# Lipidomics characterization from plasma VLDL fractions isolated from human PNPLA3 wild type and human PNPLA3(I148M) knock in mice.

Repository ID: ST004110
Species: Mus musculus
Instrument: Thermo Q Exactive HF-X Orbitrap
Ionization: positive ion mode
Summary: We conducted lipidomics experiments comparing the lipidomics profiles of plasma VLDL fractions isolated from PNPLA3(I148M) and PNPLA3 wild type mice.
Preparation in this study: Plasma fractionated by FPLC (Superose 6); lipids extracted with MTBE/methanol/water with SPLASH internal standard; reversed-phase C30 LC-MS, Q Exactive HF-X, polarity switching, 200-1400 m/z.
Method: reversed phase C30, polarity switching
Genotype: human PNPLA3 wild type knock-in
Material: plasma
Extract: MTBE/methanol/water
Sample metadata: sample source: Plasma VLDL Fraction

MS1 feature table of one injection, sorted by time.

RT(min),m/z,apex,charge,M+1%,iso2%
12.26,265.2022,1.4e5,-,-,-
12.27,681.5787,4.7e5,1,36,-
12.27,255.0853,4.1e5,-,-,-
12.27,288.9218,2.2e5,-,-,-
12.27,301.1620,2.0e5,-,-,-
12.27,295.1878,1.9e5,-,-,-
12.27,313.9963,1.5e5,-,-,-
12.27,689.5247,1.1e5,-,-,-
12.29,395.3513,4.3e5,-,-,-
12.29,244.1405,2.1e5,-,-,-
12.29,272.1549,2.0e5,-,-,-
12.29,329.1933,1.9e5,-,-,-
12.29,337.1602,1.8e5,-,-,-
12.29,221.1760,1.6e5,-,-,-
12.29,277.2019,1.5e5,-,-,-
12.29,260.1354,1.5e5,-,-,-
12.29,214.1802,1.4e5,-,-,-
12.29,353.2298,1.4e5,-,-,-
12.30,251.1115,5.0e5,-,-,-
12.30,549.5363,4.1e5,-,-,-
12.30,360.3236,3.9e5,-,-,-
12.30,279.1064,3.9e5,-,-,-
12.30,477.4783,3.2e5,-,-,-
12.30,224.8828,3.0e5,-,-,-
12.30,706.5388,3.0e5,-,-,-
12.30,243.1563,3.0e5,-,-,-
12.30,757.6209,2.9e5,-,-,-
12.30,522.5080,2.8e5,-,-,-
12.30,350.2664,2.6e5,-,-,-
12.30,854.5669,2.4e5,-,-,-
12.30,282.1174,1.8e5,-,-,-
12.30,335.1436,1.4e5,-,-,-
12.30,390.2975,1.3e5,-,-,-
12.32,283.0802,5.2e5,-,-,-
12.32,237.0959,4.1e5,-,-,-
12.32,354.3365,3.4e5,-,-,-
12.32,814.7146,3.1e5,1,72,-
12.32,393.4220,3.1e5,-,-,-
12.32,546.4887,2.4e5,-,-,-
12.32,669.6210,1.8e5,-,-,-
12.32,723.7087,1.6e5,-,-,-
12.32,341.1113,1.2e5,-,-,-
12.33,683.6094,5.2e5,-,-,-
12.33,409.3129,5.1e5,-,-,-
12.33,388.8008,3.0e5,-,-,-
12.33,430.3640,2.9e5,-,-,-
12.33,736.6347,2.7e5,-,-,-
12.33,556.5305,2.5e5,-,-,-
12.33,311.1439,2.5e5,-,-,-
12.33,224.1758,2.5e5,-,-,-
12.33,271.2267,2.4e5,-,-,-
12.33,717.6145,2.2e5,-,-,-
12.33,325.1982,2.0e5,-,-,-
12.33,202.1382,1.9e5,-,-,-
12.33,265.1271,1.8e5,-,-,-
12.33,365.1548,1.8e5,-,-,-
12.33,738.2822,1.7e5,-,-,-
12.33,267.1930,1.7e5,-,-,-
12.33,232.1546,1.6e5,-,-,-
12.33,265.2387,1.6e5,-,-,-
12.33,297.1670,1.5e5,-,-,-
12.33,301.4889,1.5e5,-,-,-
12.33,475.4624,1.3e5,-,-,-
12.33,212.1394,1.2e5,-,-,-
12.35,381.1493,3.2e5,-,-,-
12.35,281.1219,2.9e5,-,-,-
12.35,223.0699,2.7e5,-,-,-
12.35,720.6373,2.5e5,-,-,-
12.35,839.7923,2.5e5,-,-,-
12.35,710.6961,2.5e5,-,-,-
12.35,310.2351,2.4e5,-,-,-
12.35,393.3207,2.2e5,-,-,-
12.35,249.1463,2.1e5,-,-,-
12.35,647.6467,2.1e5,-,-,-
12.35,279.1814,2.0e5,-,-,-
12.35,310.1119,2.0e5,-,-,-
12.35,283.2127,2.0e5,-,-,-
12.35,297.2033,1.9e5,-,-,-
12.35,674.6196,1.4e5,-,-,-
12.35,311.2556,1.3e5,-,-,-
12.35,217.1203,1.2e5,-,-,-
12.36,353.1545,5.3e5,-,-,-
12.36,275.1229,4.3e5,-,-,-
12.36,753.7197,4.1e5,1,60,-
12.36,265.0907,3.8e5,-,-,-
12.36,266.1726,2.9e5,-,-,-
12.36,577.5672,2.5e5,-,-,-
12.36,266.1474,2.4e5,-,-,-
12.36,749.7247,2.4e5,-,-,-
12.36,240.1084,2.1e5,-,-,-
12.36,239.1044,2.0e5,-,-,-
12.36,241.0697,2.0e5,-,-,-
12.36,725.7249,2.0e5,-,-,-
12.36,269.1971,2.0e5,-,-,-
12.36,240.1453,1.9e5,-,-,-
12.36,227.1004,1.8e5,-,-,-
12.36,274.2014,1.6e5,-,-,-
12.36,289.1621,1.6e5,-,-,-
12.36,455.3774,1.6e5,-,-,-
12.36,211.0925,1.6e5,-,-,-
12.36,287.1826,1.5e5,-,-,-
12.38,786.5254,3.6e5,-,-,-
12.38,331.1124,2.4e5,-,-,-
12.38,214.1299,2.4e5,-,-,-
12.38,270.2426,2.2e5,-,-,-
12.38,323.2188,2.2e5,-,-,-
12.38,663.6403,2.1e5,-,-,-
12.38,214.0499,2.1e5,-,-,-
12.38,276.1067,2.0e5,-,-,-
12.38,420.3318,1.8e5,-,-,-
12.39,254.0940,4.9e5,-,-,-
12.39,339.1388,4.3e5,-,-,-
12.39,346.3332,3.8e5,-,-,-
12.39,785.6878,2.7e5,-,-,-
12.39,325.1613,2.6e5,-,-,-
12.39,780.5118,2.5e5,-,-,-
12.39,341.1932,2.2e5,-,-,-
12.39,257.1360,2.0e5,-,-,-
12.39,443.1830,1.8e5,-,-,-
12.39,246.2427,1.7e5,-,-,-
12.39,550.5394,1.7e5,-,-,-
12.39,228.1455,1.4e5,-,-,-
12.39,549.4805,1.1e5,-,-,-
12.41,741.5544,4.9e5,-,-,-
12.41,517.2564,3.8e5,-,-,-
12.41,761.6868,3.3e5,-,-,-
12.41,680.5781,3.2e5,-,-,-
12.41,268.1022,2.7e5,-,-,-
12.41,386.3782,2.4e5,-,-,-
12.41,323.1453,2.3e5,-,-,-
12.41,799.7231,2.3e5,-,-,-
12.41,875.7561,2.2e5,1,73,-
12.41,751.6330,2.1e5,-,-,-
12.41,235.1301,2.1e5,-,-,-
12.41,277.1285,2.1e5,-,-,-
12.41,212.1587,2.0e5,-,-,-
12.41,235.1551,1.9e5,-,-,-
12.41,315.1224,1.8e5,-,-,-
12.41,345.1883,1.8e5,-,-,-
12.41,311.1825,1.7e5,-,-,-
12.41,567.4920,1.7e5,-,-,-
12.41,551.2408,1.7e5,-,-,-
12.41,287.1466,1.6e5,-,-,-
12.41,309.2279,1.6e5,-,-,-
12.41,309.2033,1.4e5,-,-,-
12.41,270.1557,1.4e5,-,-,-
12.41,747.5667,1.3e5,-,-,-
12.41,256.1908,1.3e5,-,-,-
12.41,216.1457,1.2e5,-,-,-
12.41,212.1757,1.2e5,-,-,-
12.42,211.1918,5.5e5,-,-,-
12.42,610.1846,5.5e5,1,59,51
12.42,760.6715,4.5e5,-,-,-
12.42,725.6887,3.1e5,-,-,-
12.42,255.1815,2.6e5,-,-,-
12.42,219.1450,2.3e5,-,-,-
12.42,265.1658,2.2e5,-,-,-
12.42,723.7077,1.8e5,-,-,-
12.42,343.1539,1.8e5,-,-,-
12.42,226.1298,1.7e5,-,-,-
12.42,249.1709,1.6e5,-,-,-
12.42,323.1825,1.6e5,-,-,-
12.42,275.2775,1.6e5,-,-,-
12.42,557.4457,1.5e5,-,-,-
12.42,563.5344,1.2e5,-,-,-
12.45,350.2982,1.7e5,-,-,-
12.45,366.1393,1.4e5,-,-,-
12.45,251.1252,1.2e5,-,-,-
12.47,321.2397,1.1e5,-,-,-
12.48,776.5733,1.1e5,-,-,-
12.49,729.5912,1.9e5,-,-,-
12.49,231.1199,1.4e5,-,-,-
12.49,344.0471,1.1e5,-,-,-
12.53,344.1760,2.0e5,-,-,-
12.53,308.2431,1.3e5,-,-,-
12.54,223.1180,2.3e5,-,-,-
12.54,307.2490,1.2e5,-,-,-
12.56,335.2554,1.2e5,-,-,-
12.56,293.1721,1.1e5,-,-,-
12.57,257.1722,1.7e5,-,-,-
12.57,629.5035,1.3e5,-,-,-
12.58,254.1245,2.0e5,-,-,-
12.58,351.3297,1.4e5,-,-,-
12.58,337.1601,1.3e5,-,-,-
12.58,251.2231,1.2e5,-,-,-
12.58,271.1764,1.1e5,-,-,-
12.58,291.2535,1.1e5,-,-,-
12.58,246.1205,1.1e5,-,-,-
12.60,205.1449,2.6e5,-,-,-
12.60,790.5393,2.2e5,1,64,-
12.60,245.1720,2.1e5,-,-,-
12.60,601.4719,1.5e5,-,-,-
12.60,333.2396,1.4e5,-,-,-
12.60,783.6581,1.4e5,-,-,-
12.60,645.4981,1.3e5,-,-,-
12.60,267.1930,1.2e5,-,-,-
12.60,209.1648,1.1e5,-,-,-
12.61,254.1610,1.5e5,-,-,-
12.61,313.1167,1.5e5,-,-,-
12.61,263.1495,1.2e5,-,-,-
